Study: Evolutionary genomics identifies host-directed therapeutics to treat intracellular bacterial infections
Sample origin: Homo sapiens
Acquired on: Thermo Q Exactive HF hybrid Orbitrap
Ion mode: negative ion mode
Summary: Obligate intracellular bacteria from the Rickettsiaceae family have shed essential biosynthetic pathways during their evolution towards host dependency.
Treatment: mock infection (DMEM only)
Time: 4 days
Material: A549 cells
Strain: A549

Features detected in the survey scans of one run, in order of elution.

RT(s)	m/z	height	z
474	869.6859	1.3e6	1
474	222.4195	2.4e5	-
474	222.4263	2.0e5	-
474	951.7106	1.9e5	-
474	953.7060	1.8e5	-
474	1315.8724	1.8e5	-
474	954.6855	1.5e6	1
474	745.6331	1.1e6	-
474	1036.6916	3.3e5	-
474	874.6365	2.3e5	-
474	937.7068	2.2e5	-
475	778.6130	3.8e5	1
475	655.5529	3.6e5	-
475	654.5796	2.2e5	1
475	698.6160	1.9e5	-
475	301.7889	5.2e5	-
475	971.6724	3.8e5	1
475	781.5711	3.3e5	-
475	477.4678	2.5e5	-
475	223.0281	2.0e5	-
475	908.6826	1.8e5	-
475	808.6250	6.9e5	-
475	824.6199	6.8e5	1
475	708.5291	4.2e5	-
475	1050.7072	3.7e5	1
475	626.5484	3.5e5	-
475	1010.7046	3.1e5	-
475	561.3039	2.1e5	-
475	445.2606	1.9e5	-
475	944.6592	1.7e5	-
476	751.6222	8.3e5	1
476	822.6180	6.5e5	-
476	931.6735	2.7e5	1
476	472.2403	2.5e5	-
476	1208.8258	2.3e5	-
476	997.6941	2.0e5	-
476	721.6131	8.9e5	-
476	697.6112	6.2e5	-
476	671.5967	3.0e5	1
476	586.3278	1.9e5	-
477	684.5434	1.1e6	1
477	657.5245	7.2e5	1
477	719.5844	6.0e5	1
477	667.5535	1.3e6	1
477	695.5967	1.0e6	1
477	710.5596	5.2e5	1
477	683.5417	3.7e5	-
477	722.5598	2.9e5	1
477	724.6034	2.0e5	-
478	664.5537	6.9e5	1
478	888.6711	4.4e5	-
478	776.6042	3.1e5	-
478	996.6894	3.0e5	-
478	702.5683	1.9e5	-
478	636.5226	1.7e5	-
479	1085.7801	5.7e5	1
479	901.7429	3.9e5	1
479	1061.7814	2.8e5	-
479	1342.8907	2.1e5	-
479	664.6194	1.9e5	-
479	899.6926	1.3e6	1
479	806.5983	1.2e6	1
479	701.5871	4.6e5	-
479	747.6264	4.3e5	-
479	978.7206	3.7e5	1
479	894.6209	2.4e5	-
479	741.6370	2.3e5	-
479	732.6309	2.2e5	-
479	789.6431	2.1e5	-
479	911.6929	2.0e5	-
479	786.6303	7.0e5	1
479	908.6386	6.0e5	1
479	770.6076	4.1e5	1
479	624.5952	3.6e5	-
479	879.7046	3.1e5	1
480	662.6102	1.5e6	-
480	708.6159	9.0e5	-
480	690.5719	7.6e5	-
480	940.7049	7.3e5	-
480	894.3721	4.8e5	-
480	720.6163	3.3e5	-
480	641.5849	2.9e5	-
480	940.7981	2.7e5	-
480	965.7116	2.1e5	1
480	764.6415	1.9e5	-
480	958.7922	1.8e5	-
480	709.2570	1.8e5	-
480	882.7054	1.6e6	1
480	693.5717	1.4e6	1
480	760.6089	1.3e6	1
480	770.3649	6.1e5	1
480	638.6106	5.6e5	1
480	957.7286	4.2e5	-
480	788.6390	4.2e5	-
480	943.7129	3.4e5	-
480	836.6975	3.2e5	-
480	1087.7901	2.7e5	-
480	860.6994	2.4e5	-
480	1331.2168	2.2e5	-
480	393.2848	2.0e5	-
